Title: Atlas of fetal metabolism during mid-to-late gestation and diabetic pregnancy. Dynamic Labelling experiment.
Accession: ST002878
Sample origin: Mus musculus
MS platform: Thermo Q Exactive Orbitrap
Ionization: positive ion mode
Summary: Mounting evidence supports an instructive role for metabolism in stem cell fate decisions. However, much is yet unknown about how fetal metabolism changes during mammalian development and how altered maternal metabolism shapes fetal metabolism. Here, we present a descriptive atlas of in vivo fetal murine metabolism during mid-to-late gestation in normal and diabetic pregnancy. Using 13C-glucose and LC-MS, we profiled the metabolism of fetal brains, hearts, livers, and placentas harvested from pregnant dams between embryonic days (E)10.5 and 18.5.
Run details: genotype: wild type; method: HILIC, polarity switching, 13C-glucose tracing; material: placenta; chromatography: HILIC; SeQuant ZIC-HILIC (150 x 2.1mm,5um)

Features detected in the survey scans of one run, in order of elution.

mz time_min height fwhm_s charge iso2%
234.9810 5.71 1.3e4 13 - -
130.0496 5.71 1.1e4 26 - -
187.1261 5.71 1.1e4 50 - -
409.9484 5.71 1.1e4 19 - -
262.1641 5.71 9.8e3 43 - -
179.1257 5.71 9.4e3 46 - -
158.0809 5.71 9.0e3 50 - -
230.1210 5.71 9.0e3 33 - -
366.2094 5.71 8.9e3 50 - -
222.1120 5.71 8.6e3 33 - -
113.1187 5.71 8.4e3 40 - -
123.1169 5.71 7.8e3 46 - -
329.0042 5.71 7.0e3 46 - -
213.0153 5.76 7.7e4 10 - -
164.9944 5.76 4.4e4 10 - -
82.9453 5.76 4.0e4 19 - -
213.0938 5.76 3.9e4 53 - -
292.0347 5.76 3.4e4 30 - -
147.0220 5.76 3.2e4 13 - -
256.8199 5.76 3.0e4 19 - -
194.0475 5.76 2.7e4 10 - -
138.9063 5.76 2.5e4 13 - -
254.8230 5.76 2.4e4 13 - -
198.8617 5.76 2.3e4 16 - -
258.1328 5.76 1.9e4 16 - -
96.9221 5.76 1.8e4 16 - -
168.0686 5.76 1.7e4 50 - -
258.8170 5.76 1.7e4 13 - -
153.0535 5.76 1.6e4 16 - -
245.1059 5.76 1.6e4 20 - -
156.1017 5.76 1.5e4 19 - -
140.9033 5.76 1.4e4 13 - -
154.0262 5.76 1.4e4 13 - -
125.0709 5.76 1.4e4 20 - -
349.9930 5.76 1.3e4 26 - -
242.1574 5.76 1.2e4 43 - -
114.1190 5.76 1.1e4 50 - -
498.2787 5.76 1.1e4 13 - -
206.1022 5.76 1.0e4 26 - -
245.1125 5.76 8.7e3 43 - -
115.0756 5.76 7.9e3 43 - -
314.1459 5.76 7.8e3 50 - -
108.0809 5.76 6.8e3 43 - -
121.1011 5.76 6.7e3 47 - -
171.1085 5.76 6.5e3 19 - -
322.0539 5.82 6.0e4 19 - -
269.0389 5.82 4.5e4 13 - -
383.2165 5.82 3.8e4 56 - -
173.0206 5.82 3.8e4 13 - -
116.0571 5.82 3.5e4 16 - -
98.9845 5.82 2.8e4 13 - -
400.2430 5.82 2.5e4 56 - -
196.8647 5.82 2.0e4 19 - -
286.1389 5.82 1.8e4 16 - -
279.0924 5.82 1.7e4 53 - -
113.1094 5.82 1.6e4 47 - -
99.0556 5.82 1.5e4 50 - -
228.1952 5.82 1.5e4 53 - -
98.0603 5.82 1.3e4 16 - -
217.1176 5.82 1.2e4 20 - -
245.1236 5.82 1.2e4 13 - -
114.0553 5.82 1.2e4 13 - -
407.9513 5.82 1.1e4 23 - -
129.0657 5.82 1.1e4 47 - -
209.0682 5.82 8.8e3 40 - -
231.1335 5.82 7.8e3 19 - -
245.1489 5.82 6.4e3 50 - -
88.0761 5.87 9.3e4 16 - -
160.0343 5.87 8.9e4 16 - -
276.1434 5.87 5.2e4 13 - -
291.0208 5.87 3.1e4 13 - -
128.0704 5.87 2.7e4 16 - -
247.0782 5.87 1.3e4 16 - -
462.1445 5.87 6.6e3 50 - -
231.1695 5.93 6.3e4 16 - -
152.0704 5.93 5.9e4 16 - -
127.0502 5.93 4.1e4 13 - -
172.1158 5.93 3.8e4 56 - -
313.1425 5.93 3.6e4 60 - -
112.0759 5.98 6.4e4 13 - -
85.0260 6.13 9.5e4 21 - -
279.1904 6.19 7.4e4 19 - -
420.0137 6.44 8.9e4 13 - -
87.0444 6.44 7.6e4 16 - -
148.0965 6.44 6.0e4 10 - -
178.1069 6.49 8.6e4 20 - -
192.0499 6.49 7.6e4 16 - -
156.0828 6.49 5.0e4 13 - -
190.0496 6.49 2.8e4 32 - -
141.1133 6.49 2.1e4 35 - -
150.0265 6.49 1.7e4 29 - -
157.0737 6.54 8.7e4 16 - -
229.1178 6.54 7.5e4 23 - -
316.9815 6.54 7.0e4 13 - -
112.1081 6.54 2.8e4 29 - -
174.0393 6.54 2.6e4 20 - -
241.1540 6.54 2.4e4 32 - -
381.0723 6.54 2.2e4 10 - -
146.0810 6.54 1.8e4 29 - -
113.1091 6.54 1.4e4 13 - -
139.0501 6.54 1.2e4 23 - -
128.0705 6.54 1.1e4 26 - -
81.0175 6.54 7.8e3 20 - -
206.0478 6.61 8.5e4 10 - -
666.1303 6.61 7.6e4 13 1 -
144.9820 6.61 4.7e4 32 - -
236.0723 6.61 4.0e4 32 - -
309.1282 6.61 3.8e4 16 - -
232.0423 6.61 2.3e4 13 - -
222.0967 6.61 2.0e4 26 - -
405.1983 6.61 2.0e4 26 - -
164.0288 6.61 1.8e4 13 - -
202.0684 6.61 1.8e4 20 - -
384.1489 6.61 1.8e4 23 - -
144.9929 6.61 1.5e4 29 - -
115.0949 6.61 1.2e4 23 - -
188.1279 6.61 1.1e4 23 - -
173.1170 6.61 9.5e3 26 - -
169.0855 6.61 9.2e3 13 - -
209.0684 6.61 8.8e3 13 - -
111.0443 6.61 8.6e3 26 - -
142.1226 6.61 8.5e3 23 - -
110.0966 6.61 8.1e3 26 - -
193.0944 6.66 6.7e4 23 - -
132.1017 6.66 4.4e4 16 - -
172.1159 6.66 3.9e4 35 - -
810.1308 6.66 3.7e4 29 1 -
109.1014 6.66 2.8e4 38 - -
138.0548 6.66 2.8e4 32 - -
118.0907 6.66 2.7e4 19 - -
338.3405 6.66 2.6e4 35 - -
205.1262 6.66 2.6e4 23 - -
313.1747 6.66 2.3e4 29 - -
204.0863 6.66 2.2e4 32 - -
144.0654 6.66 1.9e4 26 - -
174.1122 6.66 1.9e4 16 - -
158.1538 6.66 1.8e4 26 - -
158.1173 6.66 1.8e4 32 - -
345.0764 6.66 1.6e4 20 - -
116.1070 6.66 1.4e4 26 - -
422.1046 6.66 1.3e4 23 - -
162.0759 6.66 1.3e4 26 - -
170.1172 6.66 1.3e4 26 - -
257.1487 6.66 1.2e4 26 - -
144.9273 6.66 1.1e4 13 - -
186.2213 6.66 1.1e4 16 - -
283.1645 6.66 1.1e4 20 - -
210.0969 6.66 1.1e4 13 - -
212.0325 6.66 9.5e3 13 - -
166.0860 6.66 8.9e3 23 - -
180.0865 6.66 8.5e3 13 - -
223.0807 6.71 4.8e4 20 - -
426.0465 6.71 3.5e4 13 - -
279.0473 6.71 2.5e4 20 - -
97.0277 6.71 2.3e4 10 - -
187.0600 6.71 1.8e4 23 - -
130.0862 6.71 1.3e4 26 - -
99.0556 6.71 1.3e4 32 - -
98.0967 6.71 1.2e4 29 - -
171.1376 6.71 1.2e4 26 - -
123.0804 6.71 1.2e4 26 - -
280.2626 6.71 1.0e4 17 - -
113.0598 6.71 6.4e3 20 - -
249.0535 6.77 9.3e4 16 - -
87.0557 6.77 8.8e4 13 - -
177.0243 6.77 8.7e4 13 - -
235.0800 6.77 7.2e4 35 - -
116.0344 6.77 4.9e4 13 - -
147.0681 6.77 4.5e4 16 - -
474.1602 6.77 1.8e4 16 - -
169.0500 6.77 1.7e4 13 - -
74.0970 6.77 1.5e4 26 - -
260.1712 6.77 1.2e4 19 - -
111.1170 6.77 1.1e4 29 - -
157.0969 6.77 9.0e3 26 - -
125.0708 6.77 7.6e3 23 - -
114.1278 6.77 7.2e3 20 - -
185.0319 6.82 9.2e4 16 - -
261.1439 6.82 8.8e4 13 - -
114.0551 6.82 8.4e4 19 - -
131.0469 6.82 7.6e4 22 - -
708.0778 6.82 5.0e4 16 - -
338.1813 6.82 3.9e4 19 - -
445.1636 6.82 3.2e4 19 - -
112.0394 6.82 2.7e4 16 - -
358.1629 6.82 2.7e4 13 - -
229.1291 6.82 1.5e4 29 - -
146.1650 6.82 1.3e4 29 - -
213.1227 6.82 1.0e4 26 - -
123.0440 6.82 8.2e3 20 - -
125.0961 6.82 7.3e3 23 - -
270.0635 6.87 9.4e4 12 - -
73.7899 6.87 8.7e4 12 - -
310.0558 6.87 7.4e4 12 - -
524.0564 6.87 6.7e4 16 - -
219.0970 6.87 6.2e4 12 - -
212.1052 6.87 5.5e4 29 - -
213.0937 6.87 5.4e4 39 - -
428.0358 6.87 4.9e4 13 - -
174.0871 6.87 4.9e4 12 1 -
121.0284 6.87 3.5e4 12 - -
383.2167 6.87 3.5e4 38 - -
219.1335 6.87 3.4e4 12 - -
197.0441 6.87 3.2e4 12 - -
419.3142 6.87 2.9e4 32 - -
564.0488 6.87 1.8e4 12 - -
84.0419 6.87 1.7e4 12 - -
118.0652 6.87 1.5e4 29 - -
247.1395 6.92 4.9e4 16 - -
112.0230 6.92 4.8e4 18 - -
401.2133 6.92 3.0e4 16 - -
168.0685 6.92 2.5e4 22 - -
391.2832 6.92 1.3e4 32 - -
86.0943 6.97 4.4e4 18 - -
190.0706 6.97 3.8e4 16 - -
313.1424 6.97 3.4e4 35 - -
446.1582 7.03 7.5e4 21 - -
231.1444 7.03 6.5e4 12 - -
940.7799 7.03 5.1e4 31 - -
261.6036 7.08 8.5e4 12 - -
523.1972 7.08 8.3e4 12 - -
473.1179 7.08 8.1e4 18 - -
131.0340 7.08 8.0e4 18 - -
85.0482 7.08 6.8e4 25 - -
941.1833 7.08 6.6e4 15 - -
240.0991 7.08 5.8e4 18 - -
471.1061 7.08 4.9e4 21 - -
198.9739 7.08 4.4e4 18 - -
98.9818 7.08 4.0e4 24 - -
71.0706 7.08 2.5e4 18 - -
941.2857 7.12 9.5e4 12 - -
72.0557 7.12 8.8e4 18 - -
258.0650 7.12 7.7e4 15 - -
282.2783 7.12 7.7e4 128 - -
302.0731 7.12 5.2e4 15 - -
130.1590 7.12 4.5e4 69 - -
154.0583 7.18 7.9e4 12 - -
249.1074 7.18 7.6e4 25 - -
95.0859 7.18 6.6e4 249 - -
87.0790 7.18 6.3e4 15 - -
605.1909 7.18 5.2e4 18 - -
71.0717 7.18 4.9e4 21 - -
940.8833 7.18 3.4e4 24 - -
441.1743 7.28 7.4e4 13 - -
463.1640 7.28 7.1e4 12 - -
225.1229 7.28 5.1e4 9 - -
156.9634 7.28 5.0e4 13 - -
83.0608 7.28 3.9e4 82 - -
189.1229 7.33 8.8e4 15 - -
435.1424 7.33 8.1e4 10 - -
335.0937 7.33 5.9e4 12 - -
173.0917 7.33 4.2e4 12 - -
177.1231 7.33 3.8e4 15 - -
203.0479 7.38 7.5e4 12 - -
227.1133 7.38 5.8e4 12 - -
171.0763 7.38 5.7e4 12 - -
156.0264 7.38 3.1e4 22 - -
274.0678 7.38 2.7e4 22 - -
187.0005 7.38 2.4e4 22 - -
160.0968 7.38 1.9e4 19 - -
353.0507 7.38 1.5e4 25 - -
412.1118 7.44 7.6e4 19 - -
98.9845 7.44 6.6e4 15 - -
375.0892 7.44 6.2e4 12 - -
198.0366 7.44 4.5e4 28 - -
399.1282 7.44 3.9e4 12 - -
168.0686 7.44 3.6e4 88 - -
186.1230 7.44 3.6e4 38 - -
425.0433 7.44 2.1e4 22 - -
164.1166 7.44 2.0e4 32 - -
146.0810 7.44 2.0e4 32 - -
372.1404 7.44 1.2e4 22 - -
161.0956 7.44 1.2e4 25 - -
112.0752 7.44 1.1e4 42 - -
86.0603 7.48 9.1e4 9 - -
184.0358 7.48 2.5e4 22 - -
184.1001 7.48 2.5e4 28 - -
128.0818 7.48 2.2e4 12 - -
345.1044 7.48 1.9e4 19 - -
183.8731 7.48 1.8e4 22 - -
502.0807 7.53 3.7e4 15 - -
384.1137 7.53 3.3e4 16 - -
480.0994 7.53 3.2e4 12 - -
178.9458 7.53 2.2e4 12 - -
141.1133 7.53 2.1e4 226 - -
461.1375 7.53 1.9e4 25 - -
423.1812 7.53 1.9e4 19 - -
122.0964 7.53 1.4e4 244 - -
150.0758 7.53 1.3e4 12 - -
125.0709 7.53 1.0e4 29 - -
427.1051 7.59 8.0e4 22 - -
335.0628 7.59 7.9e4 25 - -
184.0875 7.59 7.9e4 22 - -
106.0865 7.59 7.4e4 19 - -
578.2257 7.59 6.9e4 15 - -
86.0969 7.59 6.3e4 22 - -
187.0804 7.59 3.4e4 25 - -
100.0218 7.59 3.2e4 19 - -
214.0137 7.59 3.0e4 19 - -
405.0371 7.59 3.0e4 16 - -
184.0943 7.59 2.6e4 25 - -
433.1156 7.59 2.5e4 16 - -
264.0469 7.59 2.3e4 22 - -
184.2731 7.59 1.9e4 22 - -
315.1576 7.59 1.8e4 16 - -
188.0084 7.59 1.6e4 19 - -
80.9732 7.59 1.5e4 16 - -
856.2831 7.59 1.2e4 19 - -
162.9558 7.59 1.1e4 15 - -
111.0443 7.59 7.4e3 126 - -
116.0707 7.64 8.4e4 35 - -
199.9904 7.64 6.9e4 13 - -
212.1044 7.64 5.3e4 82 - -
383.0555 7.64 5.3e4 16 - -
284.0316 7.64 3.9e4 32 - -
504.1782 7.64 3.6e4 16 - -
541.1860 7.64 3.3e4 15 - -
374.0947 7.64 3.0e4 19 - -
168.9632 7.64 2.7e4 25 - -
184.0960 7.64 2.4e4 19 - -
161.1283 7.64 2.3e4 16 - -
355.0089 7.64 1.9e4 19 - -
158.1173 7.64 1.7e4 68 - -
482.1958 7.64 1.5e4 13 - -
628.2276 7.64 1.4e4 16 - -
72.0813 7.64 1.2e4 64 - -
155.0701 7.64 1.0e4 72 - -
260.0733 7.69 9.2e4 19 - -
176.0550 7.69 8.4e4 13 - -
205.0816 7.69 6.2e4 16 - -
158.0446 7.69 6.2e4 13 - -
101.0599 7.69 6.1e4 16 - -
400.0499 7.69 4.5e4 10 - -
133.0606 7.69 3.0e4 28 - -
164.0913 7.69 2.6e4 16 - -
272.1710 7.69 2.2e4 26 - -
790.7256 7.69 1.8e4 16 - -
381.1495 7.69 1.8e4 16 - -
148.0795 7.69 9.3e3 32 - -
113.0710 7.75 9.3e4 19 - -
216.9842 7.75 8.1e4 20 - -
214.0582 7.75 7.3e4 16 - -
140.0105 7.75 6.4e4 20 - -
238.0914 7.75 4.5e4 22 - -
298.1004 7.75 3.3e4 20 - -
361.1822 7.75 3.1e4 13 - -
238.9660 7.75 3.0e4 16 - -
378.0683 7.75 3.0e4 16 - -
115.0867 7.75 2.9e4 16 - -
319.0155 7.75 2.7e4 22 - -
268.0288 7.75 2.7e4 25 - -
373.0907 7.75 2.4e4 13 - -
114.0551 7.75 2.4e4 29 - -
422.0332 7.75 1.8e4 30 - -
234.9972 7.75 1.3e4 13 - -
133.0970 7.75 1.2e4 13 - -
148.0037 7.75 1.1e4 28 - -
283.2819 7.75 9.2e3 150 - -
560.0773 7.80 8.9e4 20 1 -
175.1076 7.80 6.5e4 16 - -
363.1354 7.80 4.7e4 16 - -
401.1123 7.80 4.5e4 13 - -
212.0072 7.80 3.9e4 13 - -
135.0221 7.80 3.4e4 13 - -
263.0731 7.80 3.0e4 39 - -
116.1435 7.80 2.8e4 16 - -
174.0306 7.80 2.5e4 13 - -
255.0638 7.80 2.2e4 16 - -
234.9171 7.80 2.1e4 23 - -
144.9272 7.80 2.0e4 26 - -
582.0588 7.80 1.9e4 16 - -
612.1992 7.80 1.6e4 13 - -
335.1138 7.80 1.5e4 13 - -
790.4943 7.80 1.1e4 36 - -
160.9667 7.80 7.7e3 26 - -
203.1133 7.85 7.2e4 20 - -
511.0951 7.85 7.2e4 16 - -
278.1240 7.85 5.2e4 20 - -
282.1175 7.85 3.5e4 20 - -
533.0771 7.85 3.1e4 13 - -
191.0659 7.85 2.7e4 20 - -
304.0993 7.85 2.5e4 20 - -
308.0633 7.85 1.9e4 16 - -
260.0522 7.85 1.8e4 17 - -
168.9459 7.85 1.7e4 16 - -
431.0713 7.85 1.3e4 16 - -
145.0605 7.85 1.1e4 26 - -
139.1228 7.85 1.1e4 237 - -
117.0659 7.85 9.0e3 26 - -
779.2697 7.85 8.8e3 26 - -
76.0398 7.91 8.7e4 17 - -
97.0288 7.91 6.1e4 27 - -
576.1915 7.91 4.7e4 30 - -
184.9793 7.91 4.0e4 13 - -
100.0508 7.91 3.5e4 17 - -
347.0239 7.91 3.1e4 17 - -
134.0810 7.91 2.3e4 23 - -
72.0562 7.91 1.8e4 13 - -
369.0060 7.91 1.6e4 13 - -
339.0690 7.91 1.4e4 13 - -
